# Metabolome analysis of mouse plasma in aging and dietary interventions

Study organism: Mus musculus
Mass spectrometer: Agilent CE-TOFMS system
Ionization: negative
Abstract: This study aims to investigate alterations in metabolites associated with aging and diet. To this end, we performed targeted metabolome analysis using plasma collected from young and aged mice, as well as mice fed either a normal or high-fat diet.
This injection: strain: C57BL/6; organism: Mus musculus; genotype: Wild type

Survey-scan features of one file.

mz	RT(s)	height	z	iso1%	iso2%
60.473	191	4.1e3	-	-	-
61.126	191	2.7e3	-	-	-
91.037	191	1.5e3	-	-	-
59.841	191	9.0e3	-	-	-
120.613	191	3.5e3	-	-	-
118.394	191	1.8e3	-	-	-
96.973	191	1.5e3	-	-	-
60.600	192	3.6e3	-	-	-
60.931	192	2.5e3	-	-	-
118.742	192	1.6e3	-	-	-
77.022	192	1.6e3	-	-	-
120.651	193	3.2e3	-	-	-
119.796	194	8.6e3	-	-	-
118.109	194	1.9e3	-	-	-
118.711	194	1.8e3	-	-	-
682.020	194	1.5e3	-	-	-
120.319	195	4.9e3	-	-	-
120.894	195	2.5e3	-	-	-
118.444	195	1.7e3	-	-	-
60.166	195	6.9e3	-	-	-
134.044	195	2.8e3	-	-	-
58.865	197	4.2e3	-	-	-
91.034	197	1.9e3	-	-	-
61.445	197	1.8e3	-	-	-
118.927	197	1.7e3	-	-	-
92.615	197	1.6e3	-	-	-
121.650	197	1.6e3	-	-	-
121.855	197	1.4e3	-	-	-
123.993	198	2.0e3	-	-	-
61.810	198	1.4e3	-	-	-
58.847	199	4.1e3	-	-	-
121.496	199	1.8e3	-	-	-
59.796	199	9.7e3	-	-	-
60.536	199	3.7e3	-	-	-
92.402	199	2.8e3	-	-	-
60.958	199	2.4e3	-	-	-
121.201	199	2.3e3	-	-	-
120.984	199	2.3e3	-	-	-
60.121	200	8.7e3	-	-	-
120.389	200	4.4e3	-	-	-
118.958	200	1.6e3	-	-	-
121.765	200	1.5e3	-	-	-
120.626	201	3.2e3	-	-	-
121.688	201	1.5e3	-	-	-
119.815	201	8.4e3	-	-	-
60.206	201	6.3e3	-	-	-
60.428	202	4.3e3	-	-	-
60.717	202	3.0e3	-	-	-
62.028	202	2.5e3	-	-	-
58.497	202	2.2e3	-	-	-
119.930	203	6.9e3	-	-	-
682.025	203	1.6e3	-	-	-
61.591	203	1.5e3	-	-	-
92.269	203	3.5e3	-	-	-
60.890	203	2.6e3	-	-	-
106.025	203	2.0e3	-	-	-
118.881	203	1.5e3	-	-	-
117.971	203	1.5e3	-	-	-
94.018	204	4.1e3	-	-	-
61.112	204	2.8e3	-	-	-
194.988	206	2.9e3	-	-	-
92.224	207	4.2e3	-	-	-
106.021	207	2.1e3	-	-	-
120.747	207	2.9e3	-	-	-
118.552	208	1.9e3	-	-	-
121.483	208	1.7e3	-	-	-
61.303	209	2.0e3	-	-	-
60.776	209	2.9e3	-	-	-
118.584	211	1.8e3	-	-	-
61.897	211	1.4e3	-	-	-
94.015	211	4.1e3	-	-	-
92.481	211	2.3e3	-	-	-
60.609	212	3.3e3	-	-	-
92.162	213	5.3e3	-	-	-
120.504	213	4.0e3	-	-	-
118.818	213	1.6e3	-	-	-
58.971	213	4.5e3	-	-	-
61.450	213	1.7e3	-	-	-
118.704	214	1.7e3	-	-	-
60.184	215	6.5e3	-	-	-
60.202	215	6.0e3	-	-	-
118.933	215	1.9e3	-	-	-
119.968	216	6.3e3	-	-	-
91.037	216	2.5e3	-	-	-
77.023	216	1.7e3	-	-	-
121.573	216	1.7e3	-	-	-
60.437	217	4.2e3	-	-	-
124.036	217	3.2e3	-	-	-
117.996	217	1.7e3	-	-	-
92.609	217	1.6e3	-	-	-
60.618	218	3.5e3	-	-	-
118.299	218	1.9e3	-	-	-
61.852	218	1.4e3	-	-	-
60.482	219	4.0e3	-	-	-
92.503	219	2.1e3	-	-	-
61.372	219	1.9e3	-	-	-
62.027	219	2.4e3	-	-	-
61.135	219	2.4e3	-	-	-
60.166	220	7.1e3	-	-	-
60.206	220	6.4e3	-	-	-
121.406	220	1.9e3	-	-	-
94.015	221	4.6e3	-	-	-
92.146	221	1.0e4	-	-	-
122.036	221	2.6e3	-	-	-
120.306	222	5.0e3	-	-	-
60.740	222	3.0e3	-	-	-
61.235	222	2.2e3	-	-	-
60.817	223	2.7e3	-	-	-
118.641	224	1.8e3	-	-	-
59.859	225	9.1e3	-	-	-
60.917	225	2.5e3	-	-	-
121.471	225	1.9e3	-	-	-
120.173	225	7.1e3	-	-	-
58.878	227	4.0e3	-	-	-
60.854	227	2.8e3	-	-	-
58.900	227	4.1e3	-	-	-
92.313	227	3.3e3	-	-	-
61.408	227	1.9e3	-	-	-
106.025	228	2.0e3	-	-	-
72.994	228	1.5e3	-	-	-
106.022	230	1.9e3	-	-	-
121.817	230	1.4e3	-	-	-
61.090	230	3.0e3	-	-	-
60.727	230	3.0e3	-	-	-
120.804	230	2.7e3	-	-	-
62.025	231	2.5e3	-	-	-
118.091	232	1.9e3	-	-	-
120.173	232	7.2e3	-	-	-
60.890	232	2.7e3	-	-	-
92.425	232	2.5e3	-	-	-
120.383	234	4.4e3	-	-	-
61.190	235	2.3e3	-	-	-
92.470	235	2.2e3	-	-	-
118.539	235	1.9e3	-	-	-
118.173	236	1.9e3	-	-	-
118.464	236	1.8e3	-	-	-
89.024	236	1.4e3	-	-	-
60.233	237	6.0e3	-	-	-
121.355	237	1.8e3	-	-	-
120.485	238	3.9e3	-	-	-
194.984	238	2.8e3	-	-	-
92.441	238	2.5e3	-	-	-
121.304	238	2.1e3	-	-	-
65.998	238	1.4e3	-	-	-
123.989	238	2.1e3	-	-	-
118.147	238	1.8e3	-	-	-
60.166	239	6.8e3	-	-	-
61.089	239	3.1e3	-	-	-
61.363	239	1.9e3	-	-	-
118.021	239	1.8e3	-	-	-
118.882	239	1.6e3	-	-	-
92.313	240	3.3e3	-	-	-
682.021	240	1.5e3	-	-	-
73.030	240	1.4e3	-	-	-
60.482	241	4.0e3	-	-	-
94.992	241	1.5e3	-	-	-
194.989	242	2.6e3	-	-	-
118.616	242	1.7e3	-	-	-
117.965	242	1.5e3	-	-	-
120.383	243	4.6e3	-	-	-
58.909	243	4.0e3	-	-	-
61.893	243	1.4e3	-	-	-
120.255	244	5.5e3	-	-	-
61.536	244	1.7e3	-	-	-
121.701	244	1.4e3	-	-	-
60.908	245	2.7e3	-	-	-
58.811	246	4.1e3	-	-	-
92.291	246	3.4e3	-	-	-
61.623	246	1.6e3	-	-	-
123.993	246	2.0e3	-	-	-
144.996	247	2.4e3	-	-	-
58.941	248	4.7e3	-	-	-
61.719	248	1.5e3	-	-	-
60.184	248	6.6e3	-	-	-
121.142	248	2.7e3	-	-	-
92.514	248	2.0e3	-	-	-
118.888	248	1.6e3	-	-	-
59.950	249	7.4e3	-	-	-
134.044	249	3.2e3	-	-	-
92.218	250	4.4e3	-	-	-
118.242	250	2.1e3	-	-	-
60.437	251	4.2e3	-	-	-
118.666	252	1.7e3	-	-	-
118.773	252	1.6e3	-	-	-
118.135	252	2.0e3	-	-	-
94.016	254	4.3e3	-	-	-
61.326	254	2.1e3	-	-	-
118.274	254	2.0e3	-	-	-
60.663	255	3.1e3	-	-	-
60.600	256	3.7e3	-	-	-
92.543	256	1.7e3	-	-	-
118.844	256	1.7e3	-	-	-
119.783	257	9.4e3	-	-	-
58.731	258	4.1e3	-	-	-
92.224	260	4.3e3	-	-	-
61.765	260	1.4e3	-	-	-
92.341	261	3.1e3	-	-	-
61.167	262	2.3e3	-	-	-
121.509	262	1.8e3	-	-	-
94.992	262	1.6e3	-	-	-
77.023	262	1.4e3	-	-	-
94.018	263	4.2e3	-	-	-
118.654	263	1.7e3	-	-	-
60.116	264	8.6e3	-	-	-
92.677	264	1.5e3	-	-	-
60.166	264	6.7e3	-	-	-
294.981	264	2.2e3	-	-	-
344.977	264	1.4e3	-	-	-
120.901	265	2.5e3	-	-	-
92.448	265	2.1e3	-	-	-
61.386	265	1.9e3	-	-	-
61.190	266	2.4e3	-	-	-
121.400	266	1.9e3	-	-	-
118.287	266	1.9e3	-	-	-
118.749	267	1.6e3	-	-	-
61.673	267	1.5e3	-	-	-
106.023	268	2.4e3	-	-	-
60.189	268	6.4e3	-	-	-
61.226	268	2.2e3	-	-	-
59.896	269	8.2e3	-	-	-
94.015	269	4.4e3	-	-	-
121.220	269	2.4e3	-	-	-
118.109	269	2.0e3	-	-	-
118.457	269	1.9e3	-	-	-
91.038	270	2.9e3	-	-	-
92.336	271	3.0e3	-	-	-
344.982	271	1.4e3	-	-	-
118.628	272	1.7e3	-	-	-
682.020	272	1.6e3	-	-	-
61.090	272	2.9e3	-	-	-
61.144	272	2.5e3	-	-	-
61.172	273	2.4e3	-	-	-
60.392	274	4.6e3	-	-	-
194.984	274	2.7e3	-	-	-
58.785	274	4.2e3	-	-	-
682.029	274	1.4e3	-	-	-
62.028	275	2.5e3	-	-	-
61.555	276	1.7e3	-	-	-
60.319	276	5.0e3	-	-	-
60.799	276	2.8e3	-	-	-
120.984	276	2.3e3	-	-	-
92.621	276	1.5e3	-	-	-
61.778	276	1.4e3	-	-	-
120.173	277	7.0e3	-	-	-
60.184	277	6.8e3	-	-	-
92.190	277	4.6e3	-	-	-
94.018	277	4.1e3	-	-	-
118.078	277	1.9e3	-	-	-
123.993	277	1.8e3	-	-	-
121.630	277	1.6e3	-	-	-
92.218	278	4.4e3	-	-	-
120.651	278	3.2e3	-	-	-
61.445	278	1.8e3	-	-	-
121.322	279	2.1e3	-	-	-
60.845	280	2.5e3	-	-	-
118.717	280	1.7e3	-	-	-
61.185	280	2.4e3	-	-	-
60.772	282	2.8e3	-	-	-
61.372	282	1.8e3	-	-	-
61.632	282	1.6e3	-	-	-
58.639	282	4.0e3	-	-	-
60.536	282	4.0e3	-	-	-
92.403	282	2.8e3	-	-	-
60.121	283	8.7e3	-	-	-
61.089	283	3.0e3	-	-	-
61.513	283	1.8e3	-	-	-
121.534	283	1.7e3	-	-	-
121.675	283	1.5e3	-	-	-
60.148	284	7.2e3	-	-	-
86.003	284	1.5e3	-	-	-
61.208	284	2.1e3	-	-	-
121.214	285	2.2e3	-	-	-
121.253	285	2.1e3	-	-	-
92.313	286	3.2e3	-	-	-
118.970	286	1.8e3	-	-	-
92.224	287	4.3e3	-	-	-
118.148	287	1.9e3	-	-	-
91.036	287	1.9e3	-	-	-
77.023	287	1.4e3	-	-	-
59.814	288	9.6e3	-	-	-
61.327	288	2.0e3	-	-	-
118.406	288	2.0e3	-	-	-
119.771	289	9.2e3	-	-	-
58.482	289	2.1e3	-	-	-
118.590	289	1.9e3	-	-	-
59.913	290	7.9e3	-	-	-
120.172	290	7.3e3	-	-	-
120.677	291	3.1e3	-	-	-
60.355	292	4.9e3	-	-	-
60.401	292	4.6e3	-	-	-
682.029	292	1.4e3	-	-	-
120.702	292	3.0e3	-	-	-
61.172	292	2.4e3	-	-	-
58.669	293	3.8e3	-	-	-
123.989	293	1.8e3	-	-	-
120.945	294	2.4e3	-	-	-
118.932	294	1.7e3	-	-	-
61.655	294	1.6e3	-	-	-
94.018	294	4.1e3	-	-	-
61.500	294	1.8e3	-	-	-
121.714	296	1.5e3	-	-	-
119.892	296	7.1e3	-	-	-
60.166	296	6.8e3	-	-	-
60.396	296	4.6e3	-	-	-
121.175	296	2.5e3	-	-	-
123.993	297	1.9e3	-	-	-
61.609	297	1.6e3	-	-	-
66.000	297	1.4e3	-	-	-
120.523	298	3.6e3	-	-	-
61.422	298	1.9e3	-	-	-
91.035	298	1.8e3	-	-	-
117.983	298	1.6e3	-	-	-
60.148	299	7.0e3	-	-	-
344.976	299	1.4e3	-	-	-
60.301	300	5.1e3	-	-	-
60.428	300	4.3e3	-	-	-
61.199	300	2.2e3	-	-	-
61.263	300	2.2e3	-	-	-
106.021	300	2.2e3	-	-	-
121.817	300	1.3e3	-	-	-
60.627	300	3.4e3	-	-	-
94.996	300	1.4e3	-	-	-
60.184	301	6.5e3	-	-	-
60.121	302	8.8e3	-	-	-
120.173	302	7.2e3	-	-	-
60.333	302	5.0e3	-	-	-
194.988	302	2.6e3	-	-	-
92.190	304	4.6e3	-	-	-
92.559	304	1.8e3	-	-	-
94.018	305	4.4e3	-	-	-
60.799	305	2.8e3	-	-	-
123.989	305	1.8e3	-	-	-
682.029	305	1.5e3	-	-	-
92.425	306	2.5e3	-	-	-
92.509	306	1.9e3	-	-	-
120.568	306	3.5e3	-	-	-
58.722	307	4.0e3	-	-	-
92.246	307	3.9e3	-	-	-
121.278	307	2.1e3	-	-	-
121.560	307	1.7e3	-	-	-
61.883	308	1.4e3	-	-	-
61.112	308	2.7e3	-	-	-
120.644	309	3.2e3	-	-	-
61.650	309	1.6e3	-	-	-
92.369	310	2.9e3	-	-	-
120.862	310	2.7e3	-	-	-
106.021	310	2.0e3	-	-	-
121.792	310	1.5e3	-	-	-
94.015	311	4.6e3	-	-	-
61.783	312	1.5e3	-	-	-
60.477	312	4.0e3	-	-	-
118.780	312	1.6e3	-	-	-
120.358	313	4.6e3	-	-	-
194.984	313	2.7e3	-	-	-
61.732	313	1.4e3	-	-	-
118.072	314	2.0e3	-	-	-
118.609	314	1.8e3	-	-	-
61.865	314	1.4e3	-	-	-
60.401	314	4.5e3	-	-	-
92.481	315	2.1e3	-	-	-
94.992	315	1.5e3	-	-	-
121.650	315	1.5e3	-	-	-
58.941	316	4.6e3	-	-	-
120.638	317	3.2e3	-	-	-
60.166	318	6.7e3	-	-	-
120.689	318	3.0e3	-	-	-
121.612	318	1.5e3	-	-	-
59.904	318	8.1e3	-	-	-
60.243	318	6.1e3	-	-	-
123.989	318	2.1e3	-	-	-
106.025	318	1.9e3	-	-	-
121.900	318	1.4e3	-	-	-
91.033	319	1.4e3	-	-	-
92.190	321	4.7e3	-	-	-
59.864	322	8.5e3	-	-	-
94.018	323	3.9e3	-	-	-
194.984	323	3.0e3	-	-	-
121.380	323	2.0e3	-	-	-
121.329	324	1.9e3	-	-	-
58.678	324	3.8e3	-	-	-
61.943	324	1.4e3	-	-	-
96.973	325	1.4e3	-	-	-
58.726	326	4.2e3	-	-	-
92.224	326	4.2e3	-	-	-
122.041	326	2.6e3	-	-	-
60.545	326	3.9e3	-	-	-
121.252	326	2.2e3	-	-	-
60.202	327	6.5e3	-	-	-
120.856	327	2.7e3	-	-	-
119.732	328	9.9e3	-	-	-
120.173	328	6.9e3	-	-	-
77.023	328	1.9e3	-	-	-
94.992	328	1.4e3	-	-	-
61.317	329	2.0e3	-	-	-
118.590	329	1.7e3	-	-	-
120.823	330	2.8e3	-	-	-
123.993	330	1.9e3	-	-	-
682.029	330	1.5e3	-	-	-
60.527	330	3.8e3	-	-	-
61.609	330	1.6e3	-	-	-
